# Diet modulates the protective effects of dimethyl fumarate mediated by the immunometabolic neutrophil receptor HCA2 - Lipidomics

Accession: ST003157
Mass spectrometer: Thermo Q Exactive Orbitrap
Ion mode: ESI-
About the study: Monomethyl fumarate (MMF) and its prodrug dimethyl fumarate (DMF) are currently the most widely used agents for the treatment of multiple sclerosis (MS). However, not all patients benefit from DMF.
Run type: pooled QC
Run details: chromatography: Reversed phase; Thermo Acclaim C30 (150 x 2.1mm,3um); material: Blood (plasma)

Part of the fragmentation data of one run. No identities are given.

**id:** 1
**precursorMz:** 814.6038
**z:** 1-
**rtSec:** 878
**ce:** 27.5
Ion m/z|RelativeIntensity
279.233|100
91.974|17
322.955|6
401.889|6
203.790|6

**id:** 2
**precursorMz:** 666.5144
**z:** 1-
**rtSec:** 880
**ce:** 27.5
Ion m/z|RelativeIntensity
241.218|100
152.997|40
288.292|24
78.960|19
91.977|16
377.209|15
91.972|14
395.222|9
561.107|8
285.084|7
640.271|7
391.295|7
599.502|6
104.902|6

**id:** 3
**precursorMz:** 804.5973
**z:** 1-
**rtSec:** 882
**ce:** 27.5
Ion m/z|RelativeIntensity
91.976|100
327.233|64
283.244|40
281.248|31
303.233|27
496.142|27
430.700|25
395.223|25
596.062|24
771.506|24
460.145|24
270.154|23
300.117|22
203.031|21

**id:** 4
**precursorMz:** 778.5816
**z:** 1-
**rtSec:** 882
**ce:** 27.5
Ion m/z|RelativeIntensity
303.233|100
91.977|20
259.243|10
492.349|8
733.458|7
91.972|7
459.960|6
597.835|6
110.927|5

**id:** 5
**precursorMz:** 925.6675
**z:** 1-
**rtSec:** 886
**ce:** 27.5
Ion m/z|RelativeIntensity
112.987|100
797.656|17
91.978|5

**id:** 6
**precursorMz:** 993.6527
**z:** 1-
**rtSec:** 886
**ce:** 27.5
Ion m/z|RelativeIntensity
112.987|100
797.654|21
91.975|12

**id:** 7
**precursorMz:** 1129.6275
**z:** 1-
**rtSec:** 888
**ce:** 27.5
Ion m/z|RelativeIntensity
112.987|100
91.976|19
180.974|17
248.961|10

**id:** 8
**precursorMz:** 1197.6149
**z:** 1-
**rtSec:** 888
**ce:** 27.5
Ion m/z|RelativeIntensity
112.987|100
248.961|24
180.974|24
91.978|23
91.971|7
157.830|5
246.016|5
510.959|5
231.769|5
423.798|5

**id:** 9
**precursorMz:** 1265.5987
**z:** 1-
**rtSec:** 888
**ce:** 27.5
Ion m/z|RelativeIntensity
112.987|100
248.962|43
180.974|30
91.978|22
459.466|10
316.946|9
719.368|9
136.069|7

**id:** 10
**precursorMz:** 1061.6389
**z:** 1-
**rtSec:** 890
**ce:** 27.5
Ion m/z|RelativeIntensity
112.987|100
91.977|9
180.974|9

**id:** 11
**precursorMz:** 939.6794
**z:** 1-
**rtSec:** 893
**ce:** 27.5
Ion m/z|RelativeIntensity
91.977|100
127.003|85
797.652|29
839.349|27
315.201|21
524.807|21
389.051|20

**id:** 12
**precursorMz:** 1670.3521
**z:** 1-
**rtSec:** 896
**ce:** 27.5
Ion m/z|RelativeIntensity
797.655|100
798.664|52
168.044|14
915.228|13
379.413|12
488.132|12
330.993|12
350.507|11
233.143|11
182.908|9

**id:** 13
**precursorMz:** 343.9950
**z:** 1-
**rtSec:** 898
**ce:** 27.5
Ion m/z|RelativeIntensity
91.973|100
300.004|75
91.979|50
256.014|44
142.038|36
329.406|34
154.145|34
102.095|28
64.010|23

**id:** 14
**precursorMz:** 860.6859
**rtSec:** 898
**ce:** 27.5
Ion m/z|RelativeIntensity
309.280|100
800.668|63
283.265|34
91.975|24
168.044|21
281.251|8
799.658|7
78.959|6
225.080|4

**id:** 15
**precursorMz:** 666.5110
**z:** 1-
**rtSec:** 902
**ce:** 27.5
Ion m/z|RelativeIntensity
241.217|100
152.997|41
288.293|29
377.210|25
91.978|16
78.959|15
91.972|13
424.286|9
180.118|8
543.780|8
269.910|8
227.890|7
61.055|6

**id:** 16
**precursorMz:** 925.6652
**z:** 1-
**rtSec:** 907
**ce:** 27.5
Ion m/z|RelativeIntensity
112.987|100
91.975|20
797.658|16
622.949|5
915.377|5
120.905|4
162.803|4

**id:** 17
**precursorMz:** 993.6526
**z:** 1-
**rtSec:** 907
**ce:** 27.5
Ion m/z|RelativeIntensity
112.987|100
91.975|29
797.653|26
402.887|9
165.186|8
931.511|8
356.984|8

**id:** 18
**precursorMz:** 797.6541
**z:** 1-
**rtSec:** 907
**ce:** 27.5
Ion m/z|RelativeIntensity
168.044|100
797.656|83
91.973|34
78.959|26
759.097|13
349.820|12
253.207|12
634.338|11
430.792|10

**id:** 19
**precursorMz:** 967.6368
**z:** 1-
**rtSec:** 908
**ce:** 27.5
Ion m/z|RelativeIntensity
112.987|100
91.977|20
771.639|18
216.236|4
180.974|4

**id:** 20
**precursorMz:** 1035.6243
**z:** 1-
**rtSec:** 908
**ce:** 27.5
Ion m/z|RelativeIntensity
112.987|100
91.976|24
180.974|12
357.114|7
536.982|6
804.528|6
136.943|6
164.210|5

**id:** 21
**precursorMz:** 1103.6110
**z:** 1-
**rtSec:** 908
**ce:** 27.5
Ion m/z|RelativeIntensity
112.987|100
91.977|26
180.974|18
248.960|12
536.140|9
422.690|7
239.966|7
263.045|7
149.945|6
224.097|6
85.889|6

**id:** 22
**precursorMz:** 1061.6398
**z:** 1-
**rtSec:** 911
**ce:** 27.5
Ion m/z|RelativeIntensity
112.987|100
91.978|32
91.972|29
890.814|18
180.974|15
758.639|14
254.038|13
125.029|12
114.006|11
84.045|11

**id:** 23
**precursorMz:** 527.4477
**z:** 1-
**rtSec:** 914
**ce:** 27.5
Ion m/z|RelativeIntensity
527.447|100
91.975|4
398.330|1
237.833|1
166.962|1
191.114|1
63.890|1

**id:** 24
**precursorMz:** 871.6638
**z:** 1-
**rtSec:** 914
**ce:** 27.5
Ion m/z|RelativeIntensity
61.988|100
91.977|16
205.021|5
85.556|5
100.640|4
104.447|4

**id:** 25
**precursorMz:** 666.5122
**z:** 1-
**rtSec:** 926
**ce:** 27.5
Ion m/z|RelativeIntensity
241.217|100
152.997|53
288.293|36
91.975|29
78.959|22
377.209|18
395.220|14
553.075|10
243.194|9
93.944|8

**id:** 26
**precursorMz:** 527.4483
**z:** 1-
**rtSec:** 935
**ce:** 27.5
Ion m/z|RelativeIntensity
527.448|100
527.614|1
527.282|1
527.580|1

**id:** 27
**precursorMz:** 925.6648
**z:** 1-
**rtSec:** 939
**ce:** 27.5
Ion m/z|RelativeIntensity
112.987|100
91.973|41
91.979|35
797.656|33
393.451|18
682.256|16
249.294|15

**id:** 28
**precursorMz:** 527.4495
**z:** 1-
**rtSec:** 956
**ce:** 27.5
Ion m/z|RelativeIntensity
527.447|100
91.974|14
514.966|6
491.480|5
75.008|5
73.888|5
354.039|5
460.090|4
182.782|4
78.114|4
60.063|4

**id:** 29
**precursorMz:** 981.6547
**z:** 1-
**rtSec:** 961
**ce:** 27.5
Ion m/z|RelativeIntensity
112.987|100
91.976|29
785.652|19
620.362|7
385.896|7
85.969|7
781.566|6
207.097|6

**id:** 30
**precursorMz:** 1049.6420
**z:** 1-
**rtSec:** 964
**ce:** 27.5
Ion m/z|RelativeIntensity
112.987|100
91.975|42
376.664|9
128.927|9
153.965|8
160.054|7

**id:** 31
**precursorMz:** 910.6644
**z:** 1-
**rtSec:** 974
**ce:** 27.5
Ion m/z|RelativeIntensity
112.987|100
91.978|60
123.404|22
159.749|18
137.180|17

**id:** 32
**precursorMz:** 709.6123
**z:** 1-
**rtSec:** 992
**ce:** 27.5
Ion m/z|RelativeIntensity
61.988|100
91.974|53
414.807|18
267.264|15
230.001|14
414.747|14
88.021|13
256.942|12
57.978|10

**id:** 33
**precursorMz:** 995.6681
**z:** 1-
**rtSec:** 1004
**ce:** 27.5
Ion m/z|RelativeIntensity
112.987|100
799.665|20
91.977|15
180.975|6
787.827|5
787.977|5
522.820|5
276.028|4

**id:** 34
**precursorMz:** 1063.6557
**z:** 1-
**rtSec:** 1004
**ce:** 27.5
Ion m/z|RelativeIntensity
112.987|100
91.973|15
180.975|15
480.660|6
814.933|5
738.723|5
374.308|5
682.324|5
264.802|4
136.854|4
125.868|4

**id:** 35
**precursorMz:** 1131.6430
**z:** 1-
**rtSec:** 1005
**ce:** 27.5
Ion m/z|RelativeIntensity
112.987|100
91.976|18
180.974|17
248.960|13
999.336|7
1090.204|6
946.662|6
271.163|6
161.845|5
78.960|5
396.908|5

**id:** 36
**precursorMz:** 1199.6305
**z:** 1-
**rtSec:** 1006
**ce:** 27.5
Ion m/z|RelativeIntensity
112.987|100
91.975|48
248.960|17
180.974|14
277.053|10
114.148|8
192.955|8
319.272|7

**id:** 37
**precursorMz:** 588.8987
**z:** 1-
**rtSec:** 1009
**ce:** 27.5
Ion m/z|RelativeIntensity
91.974|100
548.470|44
226.069|38
74.061|27
139.854|27

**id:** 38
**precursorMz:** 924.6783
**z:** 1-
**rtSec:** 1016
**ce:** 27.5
Ion m/z|RelativeIntensity
112.987|100
91.973|34
91.979|27
115.898|16
507.754|14
286.206|14

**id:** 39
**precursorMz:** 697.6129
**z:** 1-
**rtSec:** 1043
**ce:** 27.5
Ion m/z|RelativeIntensity
61.989|100
91.975|77
292.460|27
180.716|25
234.307|23
58.724|19
69.750|19
61.287|18

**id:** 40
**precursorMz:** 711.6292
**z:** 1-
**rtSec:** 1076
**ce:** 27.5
Ion m/z|RelativeIntensity
61.988|100
91.975|29
393.189|9
144.815|7
64.023|7

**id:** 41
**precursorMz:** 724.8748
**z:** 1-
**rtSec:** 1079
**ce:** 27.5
Ion m/z|RelativeIntensity
91.975|100
112.987|38
635.783|32
338.974|31
88.040|29
548.685|28
263.868|26
51.005|20

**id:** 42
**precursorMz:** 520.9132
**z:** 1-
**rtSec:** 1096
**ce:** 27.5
Ion m/z|RelativeIntensity
112.987|100
91.977|62
243.113|39
91.972|38
351.724|36
120.105|34

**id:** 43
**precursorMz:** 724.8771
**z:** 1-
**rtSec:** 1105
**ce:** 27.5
Ion m/z|RelativeIntensity
91.973|100
112.987|64
454.173|49
687.211|49
601.077|46
389.219|45

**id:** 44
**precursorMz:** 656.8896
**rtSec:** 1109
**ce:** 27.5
Ion m/z|RelativeIntensity
91.974|100
112.987|75
496.970|47
201.992|38
172.038|37
96.024|33

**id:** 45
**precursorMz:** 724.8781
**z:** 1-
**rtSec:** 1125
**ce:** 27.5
Ion m/z|RelativeIntensity
91.976|100
112.987|40
265.832|33
335.929|32
200.922|31
72.911|28

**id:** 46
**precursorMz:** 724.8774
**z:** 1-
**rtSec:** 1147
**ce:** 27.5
Ion m/z|RelativeIntensity
91.978|100
112.987|37
200.214|37
434.425|36
345.429|36
181.982|35

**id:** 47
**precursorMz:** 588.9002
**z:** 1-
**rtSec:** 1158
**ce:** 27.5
Ion m/z|RelativeIntensity
112.987|100
91.977|69
248.960|37
562.194|32
91.972|29
330.832|27

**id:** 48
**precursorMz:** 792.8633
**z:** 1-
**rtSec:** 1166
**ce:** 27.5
Ion m/z|RelativeIntensity
91.978|100
112.987|53
248.962|52
649.387|34
167.972|33
129.009|32
101.127|31
58.947|25

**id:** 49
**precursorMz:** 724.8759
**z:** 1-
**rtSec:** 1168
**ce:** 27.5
Ion m/z|RelativeIntensity
91.975|100
112.987|55
248.962|47
574.577|31
382.012|30
392.312|24
83.095|22
76.910|20

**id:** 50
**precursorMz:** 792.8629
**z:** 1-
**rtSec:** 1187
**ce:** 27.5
Ion m/z|RelativeIntensity
91.973|100
112.987|86
248.961|84
91.979|54
180.975|41
422.764|33
344.142|31
78.920|26
68.016|25

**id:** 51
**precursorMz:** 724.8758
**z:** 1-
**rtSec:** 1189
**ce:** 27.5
Ion m/z|RelativeIntensity
91.977|100
248.962|76
112.987|65
169.056|33
710.326|30
180.974|29
403.752|26
59.061|24

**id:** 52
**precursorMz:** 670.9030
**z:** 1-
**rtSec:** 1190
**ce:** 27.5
Ion m/z|RelativeIntensity
91.974|100
112.987|63
147.479|37
149.409|33
133.564|32
72.447|26
50.471|24

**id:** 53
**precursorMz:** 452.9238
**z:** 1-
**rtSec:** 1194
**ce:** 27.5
Ion m/z|RelativeIntensity
112.987|100
91.974|21
180.974|16
248.961|12
91.979|12
220.973|10
218.898|9
125.056|8

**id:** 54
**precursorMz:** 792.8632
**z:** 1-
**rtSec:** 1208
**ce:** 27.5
Ion m/z|RelativeIntensity
248.960|100
112.987|94
91.978|85
91.972|49
180.974|40
531.237|34
173.153|31
84.921|29
108.108|29

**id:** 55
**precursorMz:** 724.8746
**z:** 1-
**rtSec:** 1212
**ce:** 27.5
Ion m/z|RelativeIntensity
112.987|100
248.962|76
91.973|68
91.979|51
567.997|35
155.185|31
67.096|31
366.191|31
180.975|30
266.064|30
294.900|28
60.023|28

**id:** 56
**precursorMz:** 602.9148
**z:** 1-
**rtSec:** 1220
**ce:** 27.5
Ion m/z|RelativeIntensity
91.975|100
163.366|55
93.711|51
170.595|49
305.549|48
419.568|46
505.269|45
189.762|43
74.735|43
57.935|42
74.384|42
88.627|39
51.206|38

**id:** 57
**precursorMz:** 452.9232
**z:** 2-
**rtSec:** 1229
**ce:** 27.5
Ion m/z|RelativeIntensity
112.987|100
91.974|38
248.961|20
180.974|19
237.363|11
108.874|10
106.199|9
192.995|9
66.871|8
70.920|8

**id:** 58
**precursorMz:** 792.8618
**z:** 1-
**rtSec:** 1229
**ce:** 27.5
Ion m/z|RelativeIntensity
248.961|100
91.973|80
112.987|67
92.100|30
639.350|30
627.351|30
183.162|30
136.946|27

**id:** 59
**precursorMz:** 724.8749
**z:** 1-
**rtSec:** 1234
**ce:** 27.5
Ion m/z|RelativeIntensity
112.987|100
91.974|98
248.961|77
461.343|37
180.974|35
179.141|34
280.267|34
50.970|29
69.094|28
69.046|27

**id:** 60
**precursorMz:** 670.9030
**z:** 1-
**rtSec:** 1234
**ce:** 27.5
Ion m/z|RelativeIntensity
91.976|100
112.987|38
248.961|30
96.894|29
346.093|26
350.086|26
91.971|25
146.165|25

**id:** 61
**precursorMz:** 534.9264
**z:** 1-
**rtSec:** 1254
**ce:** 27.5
Ion m/z|RelativeIntensity
112.987|100
91.975|95
530.094|47
208.844|46
341.210|45
229.263|43
262.020|42
370.718|41
124.127|41

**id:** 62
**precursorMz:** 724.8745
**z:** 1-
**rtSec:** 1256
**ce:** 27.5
Ion m/z|RelativeIntensity
91.974|100
112.987|65
248.960|44
301.830|29
204.800|28
470.969|28
50.952|18

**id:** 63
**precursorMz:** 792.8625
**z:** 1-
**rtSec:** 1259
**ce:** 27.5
Ion m/z|RelativeIntensity
91.974|100
248.960|60
112.987|56
316.841|34
249.057|30

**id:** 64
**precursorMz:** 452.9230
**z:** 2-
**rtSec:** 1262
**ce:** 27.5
Ion m/z|RelativeIntensity
112.987|100
91.977|69
223.518|39
317.941|38
289.289|35
135.082|35
375.827|35
618.789|35
197.534|32
73.579|28
65.959|28

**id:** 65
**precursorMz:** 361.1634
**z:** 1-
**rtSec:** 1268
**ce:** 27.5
Ion m/z|RelativeIntensity
236.106|100
221.155|65
293.176|36
220.148|7
71.014|7
91.974|6
240.192|5
75.972|4
145.074|4
181.100|4

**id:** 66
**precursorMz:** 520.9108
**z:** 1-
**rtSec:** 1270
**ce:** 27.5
Ion m/z|RelativeIntensity
91.974|100
91.979|65
492.387|43
120.109|42
148.131|41
53.032|34

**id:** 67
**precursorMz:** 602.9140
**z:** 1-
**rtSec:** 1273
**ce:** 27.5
Ion m/z|RelativeIntensity
91.976|100
379.957|32
452.722|31
575.141|29
89.116|27
74.022|23

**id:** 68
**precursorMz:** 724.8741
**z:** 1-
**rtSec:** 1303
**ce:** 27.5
Ion m/z|RelativeIntensity
91.976|100
248.960|57
112.987|55
657.729|34
526.514|32
710.971|31
107.962|28
69.969|26

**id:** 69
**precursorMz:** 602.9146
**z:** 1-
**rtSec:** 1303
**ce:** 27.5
Ion m/z|RelativeIntensity
91.974|100
112.987|67
402.022|33
188.094|30
429.462|29
176.915|29
64.984|27
76.020|24

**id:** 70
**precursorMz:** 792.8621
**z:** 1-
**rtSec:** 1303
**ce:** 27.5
Ion m/z|RelativeIntensity
248.961|100
112.987|73
91.973|65
91.979|53
316.948|41
98.960|30
370.825|28
391.047|28
180.975|28

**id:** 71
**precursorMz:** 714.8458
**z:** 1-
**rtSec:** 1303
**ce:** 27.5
Ion m/z|RelativeIntensity
91.974|100
225.878|38
102.958|38
165.120|35
91.082|29
280.271|29
146.060|28
117.895|28
64.000|26

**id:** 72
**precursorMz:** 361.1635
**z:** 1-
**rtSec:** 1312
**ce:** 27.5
Ion m/z|RelativeIntensity
236.106|100
221.156|59
293.176|33
91.974|14
220.147|12
220.877|10
121.022|9
106.930|9
278.826|9
111.080|9
57.976|7

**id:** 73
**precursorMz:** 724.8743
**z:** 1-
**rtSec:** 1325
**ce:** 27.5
Ion m/z|RelativeIntensity
91.975|100
112.987|43
248.960|34
108.006|27
277.177|25
91.980|22
52.900|20

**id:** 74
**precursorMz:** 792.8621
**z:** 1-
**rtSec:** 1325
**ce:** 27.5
Ion m/z|RelativeIntensity
248.962|100
91.977|82
112.987|77
755.490|35
473.022|34
180.974|33
452.381|30
133.170|29
638.376|28

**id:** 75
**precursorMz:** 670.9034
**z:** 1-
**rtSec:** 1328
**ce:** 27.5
Ion m/z|RelativeIntensity
91.977|100
112.987|84
91.973|70
261.162|70
450.781|66
350.184|63
285.326|60
119.891|59
67.008|55
66.010|50

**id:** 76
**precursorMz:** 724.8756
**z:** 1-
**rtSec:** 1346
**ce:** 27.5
Ion m/z|RelativeIntensity
91.974|100
112.987|53
506.150|29
224.953|28
383.759|27
476.396|25
177.920|23

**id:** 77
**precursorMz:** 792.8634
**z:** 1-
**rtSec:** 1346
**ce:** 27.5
Ion m/z|RelativeIntensity
91.978|100
112.988|94
248.961|75
91.973|65
649.225|57
180.974|56
335.207|48
107.113|45

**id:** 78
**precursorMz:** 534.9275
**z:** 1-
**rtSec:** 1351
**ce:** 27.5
Ion m/z|RelativeIntensity
112.987|100
91.977|92
313.870|72
64.128|61
235.348|59
423.565|56
100.277|56
52.723|46
50.418|40

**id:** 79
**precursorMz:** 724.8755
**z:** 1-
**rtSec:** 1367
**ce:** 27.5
Ion m/z|RelativeIntensity
91.975|100
112.988|54
248.961|50
180.974|26
218.023|25
105.907|25
405.331|24
272.174|24
281.827|22

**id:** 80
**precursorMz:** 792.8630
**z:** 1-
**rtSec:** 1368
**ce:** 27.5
Ion m/z|RelativeIntensity
91.976|100
248.960|76
112.988|70
672.772|47
374.008|39
352.867|39
332.734|38

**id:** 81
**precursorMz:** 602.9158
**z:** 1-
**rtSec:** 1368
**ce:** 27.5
Ion m/z|RelativeIntensity
91.978|100
112.987|99
91.972|84
300.043|61
78.963|46
60.074|38

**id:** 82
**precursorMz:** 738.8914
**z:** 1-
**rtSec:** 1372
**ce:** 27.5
Ion m/z|RelativeIntensity
91.975|100
112.988|44
179.178|39
327.247|39
248.961|39
190.052|35
122.045|33
56.018|26

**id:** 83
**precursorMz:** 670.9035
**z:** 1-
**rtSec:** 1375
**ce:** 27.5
Ion m/z|RelativeIntensity
91.975|100
535.279|36
202.153|29
60.043|24

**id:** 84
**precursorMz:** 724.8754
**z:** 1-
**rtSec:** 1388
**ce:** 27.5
Ion m/z|RelativeIntensity
91.976|100
248.962|38
74.924|25
350.838|24
63.015|23
97.088|22

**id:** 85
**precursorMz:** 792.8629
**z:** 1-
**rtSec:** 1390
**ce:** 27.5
Ion m/z|RelativeIntensity
91.978|100
248.962|99
91.972|89
112.987|71
649.750|50
522.003|48
121.963|42
103.031|42
213.938|41
65.950|35
62.906|33

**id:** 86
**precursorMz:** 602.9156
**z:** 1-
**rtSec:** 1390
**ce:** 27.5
Ion m/z|RelativeIntensity
112.987|100
91.978|84
91.973|73
337.664|41
546.556|41
125.136|36
52.981|31

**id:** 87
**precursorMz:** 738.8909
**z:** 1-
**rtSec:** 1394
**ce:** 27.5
Ion m/z|RelativeIntensity
91.975|100
685.222|48
640.941|46
248.961|44
568.271|40
414.712|40
267.246|39
280.721|35
89.927|31
57.973|27

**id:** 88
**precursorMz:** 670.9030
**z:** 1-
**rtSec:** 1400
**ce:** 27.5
Ion m/z|RelativeIntensity
91.979|100
91.973|85
112.987|78
328.406|65
523.026|63
661.211|60
220.896|55
187.221|52
71.898|47

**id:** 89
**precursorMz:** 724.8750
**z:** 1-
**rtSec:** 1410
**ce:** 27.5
Ion m/z|RelativeIntensity
91.977|100
112.987|69
248.961|31
143.072|28
129.845|26

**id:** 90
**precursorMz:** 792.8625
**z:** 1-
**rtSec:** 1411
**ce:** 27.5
Ion m/z|RelativeIntensity
91.976|100
248.961|78
112.988|64
316.947|55
180.975|37
514.839|32
356.045|31
132.885|28
118.100|27
60.980|24

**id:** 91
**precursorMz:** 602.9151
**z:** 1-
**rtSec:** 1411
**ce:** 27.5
Ion m/z|RelativeIntensity
91.977|100
112.987|82
91.972|50
473.730|49
407.408|44
196.171|42
